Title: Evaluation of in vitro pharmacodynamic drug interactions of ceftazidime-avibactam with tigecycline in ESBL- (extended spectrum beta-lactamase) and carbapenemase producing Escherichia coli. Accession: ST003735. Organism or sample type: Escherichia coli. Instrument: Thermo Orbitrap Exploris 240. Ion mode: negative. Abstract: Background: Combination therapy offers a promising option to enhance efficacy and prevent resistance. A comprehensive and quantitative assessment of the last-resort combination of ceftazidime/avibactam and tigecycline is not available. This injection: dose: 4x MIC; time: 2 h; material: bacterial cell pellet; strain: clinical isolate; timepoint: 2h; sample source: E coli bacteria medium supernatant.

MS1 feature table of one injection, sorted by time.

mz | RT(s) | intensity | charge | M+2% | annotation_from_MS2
106.0412 | 1 | 8.3e6 | - | - | C5H4N3-
61.9884 | 1 | 3.2e6 | - | - |
61.9884 | 3 | 3.1e6 | - | - |
73.0296 | 3 | 3.1e6 | - | - |
60.0173 | 3 | 2.5e6 | - | - |
106.0412 | 4 | 1.1e7 | - | - | C5H4N3-
60.0174 | 5 | 2.6e6 | - | - |
61.9884 | 7 | 3.2e6 | - | - |
106.0411 | 8 | 1.8e7 | 1 | - | C5H4N3-
73.0296 | 12 | 3.7e6 | - | - |
106.0412 | 13 | 9.3e6 | - | - | C5H4N3-
60.0173 | 14 | 2.7e6 | 1 | - |
60.0173 | 16 | 2.6e6 | - | - |
106.0411 | 17 | 1.1e7 | - | - | C5H4N3-
65.0146 | 17 | 3.1e6 | - | - |
83.0251 | 17 | 2.4e6 | - | - | C3H3N2O-
60.0172 | 18 | 2.5e6 | - | - |
106.0412 | 18 | 8.3e6 | - | - | C5H4N3-
61.9884 | 18 | 2.7e6 | - | - |
60.0173 | 19 | 2.7e6 | - | - |
73.0296 | 21 | 4.3e6 | - | - |
106.0412 | 23 | 1.1e7 | - | - | C5H4N3-
61.9884 | 23 | 3.5e6 | - | - |
60.0173 | 23 | 2.8e6 | 1 | - |
60.0173 | 24 | 2.7e6 | 1 | - |
106.0411 | 26 | 6.3e6 | - | - | C5H4N3-
73.0295 | 26 | 4.2e6 | - | - |
73.0295 | 27 | 4.1e6 | - | - |
106.0412 | 28 | 4.3e6 | - | - | C5H4N3-
73.0295 | 30 | 4.4e6 | - | - |
60.0173 | 31 | 2.7e6 | - | - |
60.0173 | 33 | 2.6e6 | - | - |
106.0411 | 33 | 1.1e7 | - | - | C5H4N3-
73.0295 | 33 | 4.4e6 | - | - |
106.0411 | 34 | 6.1e6 | - | - | C5H4N3-
61.9884 | 34 | 3.0e6 | - | - |
73.0295 | 35 | 4.5e6 | - | - |
106.0411 | 36 | 1.2e7 | - | - | C5H4N3-
65.0146 | 36 | 4.5e6 | - | - |
73.0295 | 37 | 4.5e6 | - | - |
60.0172 | 38 | 2.6e6 | - | - |
73.0295 | 39 | 4.9e6 | - | - |
626.5472 | 40 | 8.2e6 | 1 | - |
598.5162 | 40 | 8.1e6 | - | - |
623.5727 | 41 | 1.7e8 | 1 | 8 | C38H75N2O4-
595.5417 | 41 | 1.5e8 | 1 | 8 | C36H71N2O4-
651.6041 | 41 | 4.2e7 | 1 | 11 | C40H79N2O4-
609.5572 | 41 | 1.1e7 | 1 | 13 | C37H73N2O4-
581.5262 | 41 | 8.8e6 | 1 | 12 | C35H69N2O4-
567.5106 | 41 | 7.7e6 | 1 | 19 | C34H67N2O4-
69.2866 | 41 | 7.4e6 | - | - |
66.1720 | 41 | 6.3e6 | - | - |
637.5348 | 41 | 5.2e6 | 1 | 10 |
563.5519 | 41 | 4.3e6 | 1 | - |
637.5884 | 41 | 3.7e6 | 1 | 13 |
535.5206 | 41 | 3.6e6 | 1 | - |
726.5579 | 41 | 2.6e6 | 1 | - |
69.3981 | 41 | 2.5e6 | - | - |
661.4385 | 41 | 2.4e6 | 1 | - |
106.0411 | 41 | 1.3e7 | - | - | C5H4N3-
366.3382 | 41 | 4.0e6 | 1 | - |
533.5302 | 41 | 2.9e6 | 1 | - |
435.4212 | 41 | 2.8e6 | 1 | - |
403.2356 | 42 | 1.6e7 | 1 | - |
396.2185 | 42 | 8.0e6 | 1 | - | C24H30NO4-
493.4991 | 42 | 7.7e6 | 1 | - |
419.2305 | 42 | 6.4e6 | 1 | - |
449.4367 | 42 | 6.2e6 | 1 | - |
491.4835 | 42 | 5.4e6 | 1 | - |
535.5460 | 42 | 4.9e6 | 1 | - |
465.4678 | 42 | 4.7e6 | 1 | - |
310.2754 | 42 | 4.1e6 | 1 | - |
351.3272 | 42 | 3.7e6 | 1 | - |
428.3749 | 42 | 3.3e6 | 1 | - |
577.5930 | 42 | 3.3e6 | 1 | - |
507.5146 | 42 | 3.2e6 | 1 | - |
278.1762 | 42 | 3.2e6 | - | - |
393.3744 | 42 | 2.5e6 | 1 | - |
250.1449 | 43 | 3.0e7 | 1 | - | C14H20NO3-
409.4056 | 43 | 1.6e7 | 1 | 5 |
451.4523 | 43 | 1.1e7 | 1 | 5 |
233.1911 | 43 | 5.5e6 | - | - |
61.9884 | 43 | 5.5e6 | - | - |
309.2801 | 43 | 3.8e6 | 1 | 25 |
406.2353 | 43 | 3.7e6 | 1 | - |
374.2454 | 43 | 2.4e8 | 1 | 2 |
434.2665 | 43 | 1.4e8 | 1 | 3 |
390.2404 | 43 | 1.3e8 | 1 | 2 | C21H32N3O4-
205.1599 | 43 | 2.2e7 | 1 | - |
407.3900 | 43 | 1.2e7 | 1 | 4 |
408.2145 | 43 | 5.0e6 | 1 | - |
417.3227 | 43 | 4.7e6 | 1 | - |
412.3438 | 43 | 2.7e6 | - | - |
233.1548 | 44 | 3.8e7 | 1 | - |
367.3587 | 44 | 2.1e7 | 1 | - |
248.1657 | 44 | 1.5e7 | 1 | - |
420.2509 | 44 | 1.2e7 | 1 | - |
365.3430 | 44 | 1.2e7 | 1 | - |
381.3744 | 44 | 7.9e6 | 1 | - |
221.1548 | 44 | 6.3e6 | 1 | - | C14H21O2-
423.4212 | 44 | 6.1e6 | 1 | - |
353.3430 | 44 | 3.2e6 | 1 | - |
211.1341 | 44 | 6.1e7 | 1 | - | C12H19O3-
239.0598 | 44 | 3.4e7 | 1 | - |
323.2958 | 44 | 2.3e7 | 1 | - | C21H39O2-
165.0410 | 44 | 2.2e7 | - | - |
223.0285 | 44 | 1.7e7 | - | - |
313.0787 | 44 | 1.5e7 | - | - |
571.4974 | 44 | 1.3e7 | 1 | 29 |
599.5296 | 44 | 9.8e6 | 1 | 30 |
240.0594 | 44 | 4.9e6 | - | - |
426.2172 | 44 | 3.7e6 | - | - |
297.0472 | 44 | 2.6e6 | - | - |
314.0779 | 44 | 2.6e6 | - | - |
381.3380 | 44 | 2.6e6 | - | - |
166.0406 | 44 | 2.5e6 | - | - |
167.1443 | 44 | 2.5e6 | - | - |
473.2828 | 45 | 6.3e7 | 1 | 5 | C28H42O4P-
410.2221 | 45 | 1.5e7 | 1 | 37 |
61.9884 | 45 | 7.5e6 | - | - |
379.2527 | 45 | 6.9e6 | - | - |
193.0871 | 45 | 6.2e6 | 1 | - |
658.5165 | 45 | 6.2e6 | 1 | - |
317.1397 | 45 | 3.9e6 | - | - |
714.5787 | 45 | 3.6e6 | - | - |
435.3154 | 45 | 2.7e6 | - | - |
656.5004 | 45 | 2.4e6 | - | - |
321.2107 | 46 | 2.7e7 | 1 | - | C16H33O4S-
421.2271 | 46 | 1.8e7 | 1 | - | C20H37O7S-
297.2799 | 46 | 1.8e7 | 1 | - |
349.2421 | 46 | 1.6e7 | - | - |
367.2318 | 46 | 6.2e6 | - | - |
347.2265 | 46 | 5.3e6 | - | - |
714.4516 | 46 | 5.0e6 | - | - |
381.2472 | 46 | 4.5e6 | - | - |
700.4358 | 46 | 3.2e6 | - | - |
403.2893 | 46 | 3.1e6 | - | - |
339.2001 | 46 | 9.2e8 | 1 | 4 |
325.1844 | 46 | 8.6e8 | 1 | 4 | C18H29O3S-
293.1793 | 46 | 7.9e7 | - | - | C14H29O4S-
265.1479 | 46 | 4.9e7 | 1 | - | C12H26O4S [M-H]-
337.2057 | 46 | 4.6e7 | 1 | - |
319.2314 | 46 | 4.3e7 | 1 | 5 | C17H35O3S-
381.2322 | 46 | 2.9e7 | 1 | - |
309.1743 | 46 | 2.7e7 | 1 | - |
353.2159 | 46 | 2.3e7 | 1 | - |
353.2009 | 46 | 1.3e7 | 1 | - |
425.2583 | 46 | 1.1e7 | 1 | - |
365.2373 | 46 | 4.3e6 | - | - |
469.2843 | 46 | 3.8e6 | - | - |
441.2528 | 46 | 2.7e6 | - | - |
295.1750 | 46 | 2.7e6 | - | - |
402.2323 | 46 | 2.5e6 | - | - |
417.2111 | 46 | 2.5e6 | - | - |
311.1688 | 47 | 3.8e8 | 1 | 4 | C17H27O3S-
297.1530 | 47 | 4.5e7 | 1 | 4 | C16H25O3S-
305.2157 | 47 | 3.9e7 | 1 | 4 |
291.2000 | 47 | 1.4e7 | 1 | - | C15H31O3S-
397.2270 | 47 | 6.3e6 | 1 | - |
249.1497 | 47 | 4.6e6 | - | - |
323.1690 | 47 | 2.4e6 | - | - |
283.2643 | 48 | 4.2e8 | 1 | 2 |
281.2486 | 48 | 2.3e8 | 1 | - |
165.0558 | 48 | 1.6e8 | 1 | - |
269.2487 | 48 | 5.3e7 | 1 | 2 |
267.2330 | 48 | 3.9e7 | 1 | 2 | C17H31O2-
239.2018 | 48 | 2.6e7 | 1 | - |
279.2330 | 48 | 9.0e6 | 1 | 14 |
295.2643 | 48 | 7.6e6 | 1 | - |
539.5046 | 48 | 3.7e6 | 1 | - |
255.2330 | 48 | 7.8e8 | 1 | 1 |
253.2174 | 48 | 1.7e8 | 1 | 3 |
241.2174 | 48 | 5.1e7 | 1 | - |
233.0820 | 48 | 3.5e6 | - | - |
169.0872 | 48 | 3.4e6 | - | - |
511.4733 | 48 | 3.3e6 | - | - |
227.2018 | 49 | 7.4e7 | 1 | 1 |
374.2454 | 49 | 2.0e7 | 1 | 3 |
199.0169 | 49 | 1.3e7 | 1 | 35 | C9H8ClO3-
434.2664 | 49 | 1.2e7 | - | - |
297.2435 | 49 | 8.5e6 | 1 | - |
211.1705 | 49 | 3.3e6 | - | - |
213.1862 | 49 | 2.7e7 | 1 | - |
225.1862 | 49 | 8.0e6 | 1 | - | C14H25O2-
118.9043 | 49 | 3.5e6 | - | - |
116.9072 | 49 | 3.4e6 | - | - |
239.1290 | 50 | 5.6e6 | 1 | - | C13H19O4-
199.1705 | 51 | 6.6e7 | 1 | 1 |
745.5019 | 51 | 2.7e7 | 1 | - | PG 34:2, C40H75O10P [M-H]-
773.5329 | 51 | 2.2e7 | 1 | 12 | PG 36:2, C42H79O10P [M-H]-
197.1549 | 51 | 1.3e7 | 1 | - | C12H21O2-
269.2123 | 51 | 5.3e6 | 1 | - | C16H29O3-
255.1968 | 51 | 5.2e6 | 1 | - |
719.4862 | 51 | 6.5e7 | 1 | 9 | PG 32:1, C38H73O10P [M-H]-
747.5177 | 51 | 5.9e7 | 1 | - | PG 34:1, C40H77O10P [M-H]-
733.5019 | 51 | 2.4e7 | 1 | 12 | PG 33:1, C39H75O10P [M-H]-
761.5332 | 51 | 6.1e6 | - | - | PG 35:1, C41H79O10P [M-H]-
759.5173 | 51 | 5.5e6 | 1 | - | PG 35:2, C41H77O10P [M-H]-
691.4550 | 51 | 5.4e6 | 1 | - | PG 30:1, C36H69O10P [M-H]-
705.4705 | 51 | 5.0e6 | 1 | - | PG 31:1, C37H71O10P [M-H]-
